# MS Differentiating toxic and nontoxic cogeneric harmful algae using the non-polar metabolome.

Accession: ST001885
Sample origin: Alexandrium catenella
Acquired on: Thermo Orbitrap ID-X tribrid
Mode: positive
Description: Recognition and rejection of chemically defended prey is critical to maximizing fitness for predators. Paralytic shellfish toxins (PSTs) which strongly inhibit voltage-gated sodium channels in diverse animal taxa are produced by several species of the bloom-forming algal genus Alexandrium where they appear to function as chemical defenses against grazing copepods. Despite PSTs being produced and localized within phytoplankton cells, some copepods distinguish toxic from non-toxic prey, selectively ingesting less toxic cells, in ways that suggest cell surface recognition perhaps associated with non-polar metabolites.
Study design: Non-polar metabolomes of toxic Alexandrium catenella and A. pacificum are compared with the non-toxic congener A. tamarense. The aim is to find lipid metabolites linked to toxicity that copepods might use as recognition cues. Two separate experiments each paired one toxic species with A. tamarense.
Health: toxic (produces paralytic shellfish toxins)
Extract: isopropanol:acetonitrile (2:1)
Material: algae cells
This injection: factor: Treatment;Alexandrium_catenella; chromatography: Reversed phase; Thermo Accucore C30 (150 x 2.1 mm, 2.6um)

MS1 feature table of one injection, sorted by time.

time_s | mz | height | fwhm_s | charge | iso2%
599 | 868.739 | 8.9e5 | 2 | 1 | -
599 | 850.786 | 8.2e5 | 2 | 1 | -
599 | 968.770 | 6.9e5 | 3 | - | -
599 | 794.724 | 4.6e5 | 2 | 1 | -
599 | 886.692 | 4.3e5 | 3 | - | -
601 | 1233.103 | 4.0e5 | 4 | 1 | 44
602 | 922.786 | 2.4e6 | 2 | 1 | 10
602 | 822.755 | 1.9e6 | 2 | 1 | -
602 | 848.771 | 1.8e6 | 2 | 1 | -
602 | 894.755 | 1.6e6 | 2 | 1 | -
602 | 868.739 | 1.2e6 | 2 | 1 | -
602 | 968.770 | 1.1e6 | 2 | - | -
602 | 896.770 | 1.1e6 | 2 | 1 | -
602 | 886.692 | 7.3e5 | 2 | - | -
602 | 794.724 | 6.8e5 | 2 | 1 | -
602 | 948.802 | 5.9e5 | 3 | - | -
602 | 914.724 | 4.1e5 | 2 | - | -
602 | 876.802 | 2.0e6 | 2 | 1 | 14
602 | 850.786 | 1.3e6 | 2 | 1 | -
606 | 479.392 | 3.0e6 | 144 | - | -
608 | 922.786 | 1.3e6 | 2 | 1 | -
608 | 876.802 | 1.0e6 | 2 | 1 | -
608 | 848.770 | 8.5e5 | 2 | 1 | -
608 | 822.755 | 7.4e5 | 2 | 1 | -
608 | 894.755 | 7.1e5 | 2 | 1 | -
608 | 850.786 | 6.2e5 | 2 | 1 | 20
608 | 968.770 | 5.4e5 | 3 | 1 | -
608 | 896.770 | 4.9e5 | 3 | 1 | -
608 | 868.739 | 4.7e5 | 2 | - | -
611 | 1301.166 | 1.1e6 | 4 | 1 | 54
612 | 480.396 | 5.1e5 | 142 | - | -
616 | 922.786 | 7.8e5 | 2 | 1 | -
616 | 876.802 | 6.1e5 | 2 | 1 | -
616 | 822.755 | 5.6e5 | 2 | 1 | 14
616 | 848.770 | 5.6e5 | 2 | 1 | -
616 | 894.755 | 5.3e5 | 2 | 1 | -
616 | 850.786 | 4.4e5 | 2 | 1 | 17
626 | 226.951 | 5.5e5 | 31 | - | -
637 | 876.802 | 5.1e5 | 2 | 1 | 22
637 | 848.770 | 4.3e5 | 2 | 1 | -
637 | 822.755 | 4.2e5 | 2 | 1 | 12
639 | 922.786 | 4.8e5 | 2 | 1 | 24
645 | 876.801 | 4.2e5 | 3 | 1 | -
652 | 922.786 | 4.8e5 | 2 | - | -
652 | 876.801 | 4.7e5 | 2 | 1 | 23
655 | 922.786 | 8.9e5 | 2 | 1 | -
655 | 822.755 | 7.1e5 | 2 | 1 | -
655 | 848.770 | 6.6e5 | 2 | 1 | -
655 | 894.755 | 6.3e5 | 2 | 1 | -
655 | 876.802 | 6.2e5 | 2 | 1 | -
655 | 868.739 | 4.7e5 | 2 | 1 | 12
655 | 850.786 | 4.2e5 | 2 | 1 | -
665 | 876.802 | 8.9e5 | 2 | 1 | 27
665 | 922.786 | 7.9e5 | 2 | 1 | 24
665 | 848.770 | 7.8e5 | 2 | 1 | -
665 | 822.755 | 6.0e5 | 2 | 1 | 14
665 | 850.786 | 6.0e5 | 2 | 1 | -
665 | 894.755 | 4.4e5 | 2 | 1 | -
668 | 922.786 | 4.6e5 | 3 | 1 | -
687 | 922.786 | 1.2e6 | 2 | - | -
687 | 848.771 | 9.8e5 | 2 | 1 | -
687 | 876.802 | 9.4e5 | 2 | 1 | 16
687 | 894.755 | 9.0e5 | 3 | 1 | -
687 | 822.755 | 8.7e5 | 2 | 1 | -
687 | 850.786 | 6.6e5 | 2 | 1 | -
687 | 868.739 | 6.5e5 | 2 | - | -
687 | 794.724 | 4.2e5 | 2 | 1 | 16
690 | 413.266 | 3.4e6 | 104 | - | -
696 | 414.270 | 9.2e5 | 99 | - | -
702 | 301.141 | 1.5e6 | 105 | - | -
702 | 393.297 | 5.4e5 | 94 | - | -
703 | 896.769 | 2.3e6 | 3 | - | -
704 | 894.755 | 4.1e6 | 3 | 1 | -
704 | 850.786 | 3.3e6 | 3 | 1 | 14
704 | 868.739 | 3.2e6 | 3 | 1 | 18
704 | 886.692 | 1.7e6 | 3 | 1 | -
704 | 948.802 | 1.5e6 | 3 | 1 | -
704 | 940.739 | 1.4e6 | 3 | 1 | 5
704 | 764.574 | 1.3e6 | 3 | 1 | -
704 | 872.771 | 1.1e6 | 3 | 1 | -
704 | 846.755 | 1.0e6 | 2 | 1 | -
704 | 844.739 | 8.8e5 | 3 | 1 | -
704 | 927.742 | 8.3e5 | 3 | 1 | 26
704 | 890.724 | 7.7e5 | 3 | 1 | -
704 | 886.620 | 7.6e5 | 2 | 1 | -
704 | 818.724 | 7.5e5 | 3 | 1 | -
704 | 892.833 | 7.5e5 | 3 | 1 | 26
704 | 918.849 | 6.9e5 | 3 | 1 | -
704 | 842.724 | 6.8e5 | 2 | 1 | -
704 | 820.739 | 5.1e5 | 3 | 1 | -
704 | 832.645 | 4.8e5 | 3 | 1 | -
704 | 680.480 | 4.1e5 | 3 | - | -
705 | 848.770 | 4.5e6 | 3 | 1 | -
705 | 822.755 | 4.2e6 | 3 | 1 | 17
705 | 876.802 | 4.1e6 | 3 | 1 | 14
705 | 772.573 | 2.9e6 | 2 | 1 | 11
705 | 896.770 | 2.5e6 | 2 | 1 | 21
705 | 968.770 | 2.3e6 | 3 | 1 | 18
705 | 786.588 | 2.2e6 | 2 | 1 | -
705 | 794.724 | 2.0e6 | 3 | 1 | 22
705 | 750.559 | 1.9e6 | 3 | 1 | 15
705 | 919.758 | 1.1e6 | 2 | 1 | -
705 | 881.757 | 1.0e6 | 3 | 1 | -
705 | 918.755 | 1.0e6 | 3 | - | -
705 | 860.677 | 9.9e5 | 3 | 1 | -
705 | 942.755 | 9.9e5 | 3 | 1 | -
705 | 840.708 | 9.6e5 | 3 | 1 | -
705 | 914.724 | 9.2e5 | 3 | 1 | -
705 | 994.786 | 8.9e5 | 3 | 1 | 15
705 | 906.849 | 8.8e5 | 3 | 1 | -
705 | 872.604 | 8.5e5 | 2 | 1 | -
705 | 946.880 | 7.9e5 | 3 | 1 | -
705 | 827.710 | 7.5e5 | 3 | 1 | -
705 | 932.677 | 7.5e5 | 3 | 1 | -
705 | 853.726 | 7.4e5 | 3 | 1 | -
705 | 173.448 | 7.3e5 | 3 | - | -
705 | 436.342 | 7.3e5 | 3 | 1 | -
705 | 912.729 | 7.2e5 | 2 | 1 | -
705 | 658.541 | 7.1e5 | 2 | 1 | -
705 | 873.695 | 6.9e5 | 3 | 1 | 18
705 | 973.726 | 6.6e5 | 3 | 1 | -
705 | 784.500 | 6.4e5 | 2 | 1 | -
705 | 899.710 | 6.3e5 | 3 | - | -
705 | 916.739 | 6.3e5 | 3 | 1 | -
705 | 960.896 | 6.0e5 | 3 | 1 | 13
705 | 900.714 | 5.8e5 | 3 | 1 | -
705 | 700.628 | 5.7e5 | 3 | 1 | -
705 | 992.864 | 5.5e5 | 3 | 1 | -
705 | 920.864 | 5.5e5 | 3 | 1 | -
705 | 932.864 | 5.5e5 | 3 | 1 | -
705 | 856.745 | 5.4e5 | 3 | 1 | -
705 | 964.833 | 5.3e5 | 3 | 1 | -
705 | 904.833 | 5.3e5 | 2 | 1 | -
705 | 934.880 | 5.1e5 | 3 | 1 | -
705 | 1006.880 | 5.1e5 | 3 | 1 | -
705 | 866.724 | 5.0e5 | 2 | 1 | -
705 | 926.744 | 4.9e5 | 2 | - | -
705 | 892.739 | 4.8e5 | 4 | - | -
705 | 920.698 | 4.6e5 | 4 | - | -
705 | 226.951 | 2.6e6 | 6 | 1 | -
705 | 430.914 | 2.4e6 | 5 | 1 | -
705 | 566.889 | 1.9e6 | 4 | 1 | -
705 | 498.901 | 1.7e6 | 5 | 1 | -
705 | 634.876 | 1.6e6 | 4 | 1 | -
705 | 362.926 | 1.3e6 | 6 | 1 | -
705 | 702.864 | 1.3e6 | 7 | 1 | -
705 | 1042.801 | 1.0e6 | 3 | 1 | -
705 | 838.838 | 9.9e5 | 6 | 1 | -
705 | 974.814 | 8.9e5 | 6 | - | -
705 | 906.826 | 6.5e5 | 7 | 1 | -
705 | 1110.788 | 5.6e5 | 5 | 1 | -
705 | 158.964 | 4.9e5 | 6 | - | -
705 | 1178.775 | 4.7e5 | 4 | - | -
706 | 770.851 | 1.3e6 | 6 | 1 | -
712 | 800.604 | 7.0e5 | 4 | 1 | 13
718 | 772.572 | 7.2e5 | 2 | 1 | 13
718 | 801.607 | 5.0e5 | 2 | 1 | -
